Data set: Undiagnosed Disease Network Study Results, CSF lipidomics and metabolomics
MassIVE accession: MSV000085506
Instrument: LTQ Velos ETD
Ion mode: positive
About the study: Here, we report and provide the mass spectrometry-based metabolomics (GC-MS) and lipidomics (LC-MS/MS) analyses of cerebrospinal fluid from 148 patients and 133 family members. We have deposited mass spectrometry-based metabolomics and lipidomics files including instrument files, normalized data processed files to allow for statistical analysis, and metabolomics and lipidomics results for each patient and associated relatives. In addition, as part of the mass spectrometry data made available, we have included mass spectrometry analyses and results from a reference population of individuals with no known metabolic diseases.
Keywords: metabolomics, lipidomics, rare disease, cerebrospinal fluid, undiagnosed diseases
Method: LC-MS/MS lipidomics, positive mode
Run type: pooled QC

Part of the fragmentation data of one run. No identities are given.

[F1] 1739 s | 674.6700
- +, <5%: 147.1167, 174.1224, 206.9280, 232.9664, 289.1089, 307.2902, 360.8558, 376.1463, 456.8476, 466.6957, 521.2321, 600.5638
- ++, 5-20%: 161.1330, 369.3524, 370.3539
- +++, >20%: 305.2449, 306.2482

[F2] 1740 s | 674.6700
- +, <5%: 307.1745, 657.4012
- ++, 5-20%: 369.3461, 370.3373, 656.4738
- +++, >20%: 305.1371, 306.1347

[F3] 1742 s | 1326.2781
- ++, 5-20%: 367.3410, 836.2232, 858.9246, 922.4069, 1021.8065, 1064.0237, 1096.0969, 1160.0264, 1184.7051, 1187.1958, 1241.1257, 1268.7832, 1285.0089, 1286.4873, 1296.9379, 1299.4623, 1306.9200, 1310.9236
- +++, >20%: 1266.5073, 1296.1370, 1308.1859, 1309.0038

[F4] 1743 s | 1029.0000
- ++, 5-20%: 656.7452, 671.6201, 697.7155, 699.7263, 710.5981, 712.6945, 725.7833, 737.6927, 766.8536, 1010.9995
- +++, >20%: 369.3102, 370.3105, 371.3629, 657.6004, 658.6229, 659.6432, 660.6347, 698.7055, 738.6978, 739.6783, 740.7036, 998.7730

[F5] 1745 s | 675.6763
- ++, 5-20%: 337.1234, 343.1804, 357.1208, 361.3008, 385.3152, 487.2177, 517.4026, 529.4665, 546.2964, 547.2899, 571.5155, 591.8679, 616.3370, 617.4968, 641.4486
- +++, >20%: 306.2266, 307.2703, 369.3387, 370.3813, 619.1602, 658.5939, 659.5532

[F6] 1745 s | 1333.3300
- +, <5%: 895.4129, 1246.2836, 1316.1501
- ++, 5-20%: 810.5758, 962.8473, 1115.2704, 1133.1747, 1146.4458, 1147.3684, 1193.8938, 1202.0334, 1203.2526, 1231.6792, 1247.8605, 1271.7990, 1272.7190, 1280.4429, 1281.0488, 1295.0188, 1313.6167
- +++, >20%: 1315.0004, 1333.3346

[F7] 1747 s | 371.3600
- +++, >20%: 135.1121, 136.0218, 161.0857, 162.0911, 163.1182, 189.1846, 190.1239, 204.1349, 216.2683, 220.1943, 230.1987, 234.2357, 235.2441, 244.2263, 245.2276, 258.2712, 259.2258, 260.2776, 261.2549, 274.2404, 288.2491, 289.3237

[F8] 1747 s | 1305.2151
- ++, 5-20%: 469.0676, 538.4774, 541.2671, 680.6280, 729.7075, 737.8766, 774.5696, 970.7155, 1057.0050, 1078.7902, 1096.9696, 1173.2209, 1184.9048, 1186.9144, 1191.4517, 1215.3828, 1219.8680, 1245.3076, 1261.3486
- +++, >20%: 1217.1981, 1287.0475, 1287.9662

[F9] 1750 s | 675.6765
- ++, 5-20%: 305.2422, 306.2374, 307.2361, 369.3135, 413.3279, 487.2630, 539.0684, 543.2813, 545.1436, 587.2875, 591.1526, 613.5851, 614.6733, 616.4349, 617.4147, 631.3416, 639.5194, 659.4042, 666.7982
- +++, >20%: 615.3946, 657.5024, 658.4901

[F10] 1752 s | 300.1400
- +, <5%: 123.9093, 182.9732, 187.1163, 245.1707
- ++, 5-20%: 113.9423, 123.0213, 143.0228, 149.0923, 160.1865, 166.1787, 198.0317, 204.0944, 211.0305, 213.0171, 254.9462, 258.1783, 259.1210
- +++, >20%: 137.1618, 240.1840, 265.1895, 282.1869, 283.2191

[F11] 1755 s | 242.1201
- ++, 5-20%: 98.0980, 128.0387, 138.1621, 143.0950, 151.9602, 154.1455, 165.0863, 168.1596, 173.1046, 178.0309, 181.1054, 183.0523, 195.7765, 197.0583, 207.1818, 214.2664
- +++, >20%: 169.0810, 182.1125, 184.1463, 199.9521, 224.1371, 225.1938

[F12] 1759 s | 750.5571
- ++, 5-20%: 432.3997, 479.5114, 529.5110, 534.4257, 536.5012, 544.3605, 620.4332, 663.3356, 666.0905, 676.5149, 687.5287, 689.9831, 704.7136
- +++, >20%: 614.3007, 665.2186, 690.6951, 691.9133, 693.0007, 715.5109, 731.6565, 732.7011, 733.5747

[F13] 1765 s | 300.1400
- +, <5%: 126.9882, 170.1003, 185.0330
- ++, 5-20%: 78.0100, 108.9855, 115.0984, 123.1587, 214.9572, 254.2356, 256.1765, 265.0834, 271.2454, 272.1200
- +++, >20%: 98.0752, 226.1374, 239.8747, 258.9461, 282.3191, 283.1548, 283.9094

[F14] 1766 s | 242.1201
- +, <5%: 124.1186, 128.0697, 141.1093, 142.0324, 151.1737, 160.0500, 164.1249, 195.1202, 213.8639
- ++, 5-20%: 98.0810, 169.0342, 181.1808, 183.0409, 184.1134, 196.2103, 199.0241, 200.1193, 206.1303, 223.1887
- +++, >20%: 181.9974, 224.1486, 225.0992

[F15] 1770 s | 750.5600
- ++, 5-20%: 439.2228, 479.1373, 518.8369, 576.3586, 614.2167, 615.2220, 632.5424, 671.5187, 687.3826, 691.8246, 715.5898, 740.9744
- +++, >20%: 663.4606, 665.2212, 666.3525, 676.2170, 689.7832, 690.5333, 692.4279, 714.6671, 732.5880, 733.6331

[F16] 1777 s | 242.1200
- +, <5%: 116.0241, 155.1624, 166.0429, 180.1717, 198.0301
- ++, 5-20%: 81.1153, 98.0728, 152.9370, 154.0569, 167.9354, 169.1284, 181.1095, 183.0291, 184.0284, 194.8991, 197.1082, 206.0679
- +++, >20%: 181.9910, 196.0880, 200.1213, 224.2175, 225.1735

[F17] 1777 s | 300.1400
- ++, 5-20%: 97.0834, 165.1107, 171.0025, 174.8402, 181.0845, 200.1510, 227.1069, 244.2235, 264.0528, 265.1696
- +++, >20%: 184.8082, 190.9873, 210.0985, 212.0909, 239.1846, 240.9355, 245.0630, 254.2034, 258.1725, 271.0780, 282.1590, 283.1371

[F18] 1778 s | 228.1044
- +, <5%: 128.0012
- ++, 5-20%: 70.0956, 96.1015, 111.1095, 112.1330, 140.1014, 152.9308, 155.0503, 172.1094, 183.9813, 185.0243, 194.1842
- +++, >20%: 168.0292, 169.0992, 170.1200, 182.2250, 186.1512, 187.0669, 192.1936, 193.2500, 210.2157, 211.1912

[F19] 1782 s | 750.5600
- ++, 5-20%: 336.1493, 547.7065, 560.2349, 615.1384, 678.4064, 703.3044, 707.0882, 714.3540, 715.4048, 720.1952, 733.3793
- +++, >20%: 614.3379, 663.2552, 664.5040, 665.2921, 687.3737, 690.1832, 691.4891, 692.4204, 716.5980, 731.4267, 732.5173

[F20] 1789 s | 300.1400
- +, <5%: 80.9505, 98.1144, 260.0226
- ++, 5-20%: 114.1148, 136.0228, 171.8147, 175.2082, 183.1333, 185.9221, 212.2593, 238.7552, 240.2703, 242.1220, 245.2607, 256.0571, 265.2095
- +++, >20%: 200.1711, 240.8883, 264.3286, 282.1426, 283.1551

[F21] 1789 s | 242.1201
- +, <5%: 98.1235, 118.9544, 129.0550, 136.0253, 156.1362, 160.1937, 164.1239, 180.1439, 192.0916, 198.0093, 205.2152, 207.1635
- ++, 5-20%: 168.2154, 184.0753, 196.1194, 199.2330, 199.9774
- +++, >20%: 169.1179, 182.0793, 183.0661, 224.1618, 225.0487

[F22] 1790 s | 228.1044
- +, <5%: 98.1375, 140.0794, 196.1183
- ++, 5-20%: 112.1044, 136.1016, 151.1929, 152.1646, 154.0663, 171.1244, 175.0888, 180.2157, 187.0317, 200.1447, 205.1246
- +++, >20%: 168.0163, 169.0831, 170.0778, 182.0094, 192.1963, 193.1417, 210.1358, 211.1965

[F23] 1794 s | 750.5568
- ++, 5-20%: 438.2083, 459.3898, 534.4985, 588.9670, 620.3068, 629.4498, 636.3814, 663.4106, 676.3140, 689.6387, 691.2479, 706.3398, 714.3162, 715.8825, 718.3406
- +++, >20%: 613.9812, 614.9317, 665.1526, 690.4666, 692.3391, 732.5264, 733.5580

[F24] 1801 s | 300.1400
- ++, 5-20%: 84.1199, 118.0920, 123.1173, 135.0705, 151.1883, 168.0747, 176.2211, 195.1236, 198.1680, 240.9382, 255.2990, 259.1546, 271.1040
- +++, >20%: 139.0376, 140.0057, 153.0875, 211.9218, 239.7646, 245.2822, 272.8329, 282.2845, 283.2751

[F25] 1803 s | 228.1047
- ++, 5-20%: 100.9355, 112.0920, 137.0643, 138.1104, 142.1545, 151.1548, 153.0798, 156.1184, 205.0784, 222.9986, 224.0417
- +++, >20%: 168.0499, 169.1843, 170.0617, 175.1922, 182.1747, 186.0364, 187.0925, 192.1622, 193.1672, 210.2088, 211.1192

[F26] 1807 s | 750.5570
- ++, 5-20%: 451.3782, 521.3832, 594.3058, 614.1064, 634.9804, 648.6448, 662.7077, 688.7405, 691.2612, 693.3540, 715.6243, 716.6199
- +++, >20%: 614.9528, 663.4760, 665.2572, 674.5161, 687.4531, 690.3843, 692.3209, 713.9864, 732.5472, 733.5684

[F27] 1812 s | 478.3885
- ++, 5-20%: 122.9656, 293.0457, 342.1947, 347.3406, 349.2879, 357.1487, 365.1914, 391.2813, 393.1660, 403.3909, 405.2228, 415.0599, 421.2406, 437.2174, 442.4507, 443.3068
- +++, >20%: 343.1415, 418.1931, 419.2202, 420.2047, 460.3250, 461.2371

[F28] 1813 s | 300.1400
- +, <5%: 103.9773, 184.8832, 208.0585, 222.9701, 237.1396, 252.0397
- ++, 5-20%: 96.9561, 123.1267, 183.1385, 222.1440, 239.9685, 242.2966, 245.1122, 258.0318
- +++, >20%: 254.2262, 282.1841, 283.1779, 300.1391

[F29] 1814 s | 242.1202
- +, <5%: 97.0368, 101.0577, 120.9554, 143.0761, 158.0517, 184.1267, 195.1969, 198.0938, 198.9378, 205.1125
- ++, 5-20%: 97.9939, 128.1507, 168.9781, 171.0779, 183.0258, 196.1332, 200.0580, 206.0585, 223.0999
- +++, >20%: 181.9275, 224.1290, 225.0339

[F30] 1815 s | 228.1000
- +, <5%: 152.0375, 180.1165, 205.2061, 224.1790
- ++, 5-20%: 88.0904, 95.0927, 110.1140, 110.9886, 116.0986, 150.1210, 155.1552, 165.0011, 172.1766, 182.2175, 183.1485, 187.1441
- +++, >20%: 168.0586, 169.2101, 175.2272, 192.1600, 210.1667, 211.1838

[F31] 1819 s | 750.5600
- ++, 5-20%: 403.0818, 520.2262, 662.4620, 673.6306, 688.4785
- +++, >20%: 378.2031, 529.4285, 614.2515, 615.1343, 620.3619, 663.4207, 664.5012, 665.2490, 676.4566, 687.5453, 690.5293, 692.3870, 714.1252, 715.5598, 731.6960, 732.5743, 733.3749

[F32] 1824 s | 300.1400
- +, <5%: 80.8971, 185.8769, 253.9994, 265.1746
- ++, 5-20%: 98.0888, 98.9274, 123.0924, 129.0949, 159.0293, 164.0901, 209.1824, 211.9708, 239.9148, 245.0173
- +++, >20%: 226.9608, 241.0594, 282.1015, 283.2397

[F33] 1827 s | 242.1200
- +, <5%: 98.0160, 138.0529, 142.0517, 155.1985, 180.1349
- ++, 5-20%: 126.0718, 141.1882, 164.8353, 178.0594, 181.1791, 184.1135, 196.0488, 206.1490, 207.0640, 214.2686, 223.2245
- +++, >20%: 169.0717, 181.9529, 182.9651, 199.8226, 224.0761, 225.0952

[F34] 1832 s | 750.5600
- ++, 5-20%: 614.0841, 614.9340, 629.7188, 634.5300, 636.4318, 645.5455, 662.2569, 687.4730, 689.0413, 693.0886, 713.4821, 714.4684, 716.4575, 725.6022, 726.7304
- +++, >20%: 663.3463, 665.1968, 690.3147, 692.2919, 715.4493, 732.3814, 733.4479

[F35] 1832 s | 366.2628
- +++, >20%: 109.1014, 164.1081, 169.8193, 169.8270, 180.1096, 198.9536, 247.1050, 247.7190, 284.2937, 330.2025, 348.2186, 348.3240

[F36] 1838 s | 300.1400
- +, <5%: 258.2122
- ++, 5-20%: 125.1214, 159.1742, 164.9765, 208.1780, 209.1642, 225.1798, 265.2694
- +++, >20%: 109.1462, 114.0745, 242.1500, 245.1973, 282.1531, 283.1028

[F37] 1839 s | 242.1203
- +, <5%: 200.8929, 213.0338
- ++, 5-20%: 98.0530, 111.1292, 113.9964, 123.0255, 156.1339, 166.1641, 169.1262, 181.1063, 183.9816, 186.1905, 196.1076, 198.0522, 199.0245, 214.0040, 223.1848
- +++, >20%: 182.0102, 183.0061, 199.9776, 224.1797, 225.1678

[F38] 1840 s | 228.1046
- +, <5%: 98.1098, 101.1394, 102.0050, 110.0276, 170.7865
- ++, 5-20%: 110.9609, 152.1523, 155.1870, 156.0349, 172.1239, 174.9053, 180.1135, 185.9813, 186.9400
- +++, >20%: 167.9754, 169.0656, 170.0216, 182.1398, 192.1703, 193.1502, 210.0984, 211.0564

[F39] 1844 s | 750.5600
- ++, 5-20%: 485.1697, 590.4952, 592.2001, 603.3531, 615.1282, 620.3179, 662.2050, 663.3950, 668.2652, 704.4672, 713.9403, 714.7915, 731.6993, 743.8022
- +++, >20%: 614.1966, 664.6656, 665.3519, 690.4995, 692.3047, 732.6002, 733.4598, 750.5491

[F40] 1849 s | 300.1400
- +, <5%: 138.9654, 176.8800, 262.0290, 263.9509
- ++, 5-20%: 155.9253, 168.0668, 170.0024, 175.9696, 181.9677, 200.1538, 226.1678, 238.0993, 242.1346, 245.0628, 282.0263, 283.9243
- +++, >20%: 241.2209, 265.0985, 281.3246, 283.1958

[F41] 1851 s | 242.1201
- +, <5%: 172.2096
- ++, 5-20%: 98.0572, 111.1050, 127.0715, 141.0428, 142.0752, 170.1264, 181.0340, 184.0195, 196.1442, 197.1349, 199.2156, 200.0312, 205.2075, 206.1609, 207.1135, 223.0338
- +++, >20%: 168.9881, 182.0621, 182.9265, 224.0982, 225.1933

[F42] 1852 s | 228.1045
- ++, 5-20%: 100.0962, 111.1447, 112.1132, 122.0541, 127.0603, 129.0824, 140.1532, 171.1833, 172.9191, 186.1829, 187.0215, 200.1000, 205.0898
- +++, >20%: 141.1045, 168.1285, 169.1180, 170.1259, 175.2261, 192.0785, 193.1546, 210.2009, 211.1359

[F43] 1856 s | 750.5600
- ++, 5-20%: 285.1152, 359.1910, 431.3125, 560.3733, 578.4582, 610.5037, 676.3811, 693.4805, 727.3370
- +++, >20%: 592.4344, 613.9882, 614.9037, 663.4949, 664.6314, 665.4351, 690.2704, 691.2710, 692.4232, 715.5341, 731.7126, 732.5728, 733.5349

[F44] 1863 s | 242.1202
- +, <5%: 101.1277, 106.0513, 137.8615, 145.1490, 157.9606, 159.0726, 185.1976, 199.1174, 201.0175, 213.0963
- ++, 5-20%: 149.0440, 184.1599, 196.1804, 200.0962, 206.2192, 207.2170
- +++, >20%: 98.0829, 169.2080, 181.9732, 183.0964, 224.2516, 225.1930

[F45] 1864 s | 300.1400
- ++, 5-20%: 111.1523, 113.0715, 113.9285, 120.8613, 122.8525, 141.9252, 157.0444, 191.1089, 211.2050, 212.0018, 218.2598, 227.0844, 229.0241, 243.0386
- +++, >20%: 115.0359, 130.0633, 210.0154, 242.1001, 245.0671, 282.1671, 283.0438

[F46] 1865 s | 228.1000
- ++, 5-20%: 99.1017, 110.0777, 111.9959, 113.1443, 124.1406, 137.1232, 140.1093, 151.1867, 166.1128, 175.0321, 186.9343, 200.1221, 212.1349
- +++, >20%: 168.1162, 168.9563, 170.1012, 182.0954, 186.0622, 192.1701, 193.0993, 210.1618, 211.1690

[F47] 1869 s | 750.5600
- ++, 5-20%: 182.8404, 522.4677, 560.5211, 616.4603, 632.5007, 657.1830, 714.3497, 720.1573
- +++, >20%: 235.1354, 415.1832, 614.2935, 615.1676, 620.4247, 663.3611, 665.2112, 690.4054, 692.3544, 706.1462, 715.4476, 731.5342, 732.5030, 733.5157

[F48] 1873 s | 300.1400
- +, <5%: 264.1740
- ++, 5-20%: 80.0972, 125.0941, 125.9084, 140.0952, 142.0054, 158.9585, 177.1427, 222.1346, 241.9803, 265.2198, 281.9258
- +++, >20%: 236.2460, 266.0968, 283.2771

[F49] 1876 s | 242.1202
- +, <5%: 99.0965, 110.0348, 113.1225, 142.0901, 144.8579, 185.0505, 206.2159
- ++, 5-20%: 98.0463, 121.1058, 143.0745, 168.2146, 168.9824, 180.1525, 183.0293, 184.1324, 196.0079, 198.0346, 199.8592, 207.1796, 225.2428
- +++, >20%: 181.9969, 223.9872

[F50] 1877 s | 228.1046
- +, <5%: 127.0895, 127.9509, 129.0052, 139.8179, 141.9199, 183.0882, 194.1502
- ++, 5-20%: 94.0512, 107.1057, 154.9872, 175.1166, 185.0978
- +++, >20%: 168.0090, 168.9952, 170.0391, 182.0340, 186.0608, 186.9681, 192.2167, 193.1725, 210.1225, 211.1203

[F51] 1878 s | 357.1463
- ++, 5-20%: 113.0795, 123.0301, 171.0727, 174.8963, 220.9659, 223.2759, 225.2196, 239.2442, 251.0896, 253.1577, 269.1383, 299.2478, 325.2806
- +++, >20%: 137.0951, 197.1165, 209.1805, 265.1693, 283.2364, 297.1122, 321.1772, 339.2106, 340.2662

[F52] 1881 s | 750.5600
- ++, 5-20%: 369.2624, 450.1144, 533.4885, 554.8251, 673.6760, 687.2404, 708.5073
- +++, >20%: 415.4191, 614.3076, 615.2137, 636.5667, 663.4908, 665.3671, 676.4727, 690.4382, 691.5319, 692.5313, 704.4493, 715.5563, 732.0079, 732.7452, 733.6022

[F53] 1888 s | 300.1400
- +, <5%: 245.1047
- ++, 5-20%: 150.8876, 160.1355, 186.1794, 224.2140, 258.1295, 265.2217
- +++, >20%: 159.0905, 259.1213, 282.2863, 283.2655

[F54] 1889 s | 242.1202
- +, <5%: 137.0229, 152.9187, 163.2054
- ++, 5-20%: 98.0284, 109.0908, 129.0103, 142.1069, 156.9688, 164.1714, 173.9659, 183.0518, 184.1092, 195.9898, 198.1473, 206.2222, 207.2435, 214.0927, 223.1948
- +++, >20%: 181.9498, 199.9143, 224.0807, 225.1637

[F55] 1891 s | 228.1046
- +, <5%: 99.0916
- ++, 5-20%: 100.0957, 112.1091, 128.1489, 149.1976, 151.0162, 155.1403, 169.0824, 171.0669, 172.1749, 182.1640, 187.0473, 194.0045, 200.1399
- +++, >20%: 167.9420, 169.9912, 175.1895, 186.1015, 192.1945, 193.1547, 210.1436, 211.1270

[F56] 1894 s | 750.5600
- ++, 5-20%: 268.1423, 536.1521, 545.2763, 574.5057, 579.6285, 620.4112, 662.5137, 665.8709, 688.6179, 704.5066, 714.4944, 731.4387
- +++, >20%: 614.1669, 663.3322, 665.1266, 690.2736, 691.3979, 692.4370, 693.2792, 715.3469, 732.4494, 733.5187

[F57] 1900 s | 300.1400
- +, <5%: 195.2237
- ++, 5-20%: 106.0219, 114.0971, 193.1111, 214.0675, 223.2044, 242.9336, 245.3011, 265.3035
- +++, >20%: 112.0422, 144.0909, 212.0628, 237.1159, 240.0947, 241.0359, 277.8508, 282.1734, 283.2249

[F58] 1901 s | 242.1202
- ++, 5-20%: 81.0306, 98.1094, 109.1143, 121.0381, 127.9815, 136.0941, 142.0465, 153.1163, 158.1027, 172.0161, 184.0555, 193.9256, 196.1025, 197.1806, 199.0002, 207.1652
- +++, >20%: 169.0962, 181.9813, 183.0035, 200.0152, 224.1037, 225.0234

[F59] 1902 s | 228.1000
- ++, 5-20%: 95.1144, 111.0527, 114.1047, 115.1578, 123.0281, 137.1187, 149.1923, 175.1339, 181.1823, 183.8828, 186.0061, 200.1296, 204.9431, 212.2696
- +++, >20%: 168.0961, 168.9561, 170.0716, 182.2168, 187.0424, 193.1997, 210.1051, 211.1897

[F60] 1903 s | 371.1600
- ++, 5-20%: 122.9653, 177.0975, 223.1152, 239.1156, 255.0845, 335.0568
- +++, >20%: 128.9196, 146.9284, 158.9101, 209.0134, 241.0883, 258.9415, 268.2110, 283.1242, 288.9380, 297.0407, 311.0903, 311.9783, 313.1479, 325.1390, 353.1409, 355.0609

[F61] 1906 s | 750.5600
- ++, 5-20%: 518.0979, 562.4457, 604.8923, 608.2719, 615.0533, 637.0441, 661.8454, 666.0982, 688.1212, 689.6112, 693.1377, 714.2376, 715.5136
- +++, >20%: 614.0568, 663.4997, 665.1410, 676.3586, 690.2721, 692.3156, 731.7773, 732.5300, 733.3968

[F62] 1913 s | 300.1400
- +, <5%: 137.0672
- ++, 5-20%: 86.9798, 109.9008, 114.0087, 189.0209, 193.1483, 226.0782, 253.1509, 255.9456, 258.9450, 284.7486
- +++, >20%: 168.1158, 240.0457, 241.0328, 245.0658, 282.0100, 283.1841, 283.8681

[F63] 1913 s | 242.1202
- +, <5%: 152.1637, 154.1604, 179.0592, 199.1927
- ++, 5-20%: 98.1221, 111.0520, 128.0717, 138.0286, 140.0075, 142.0828, 164.9561, 169.0411, 178.1241, 195.0380, 196.1130, 200.0008, 206.1332, 214.1282
- +++, >20%: 181.9492, 183.0257, 224.1540, 225.1609
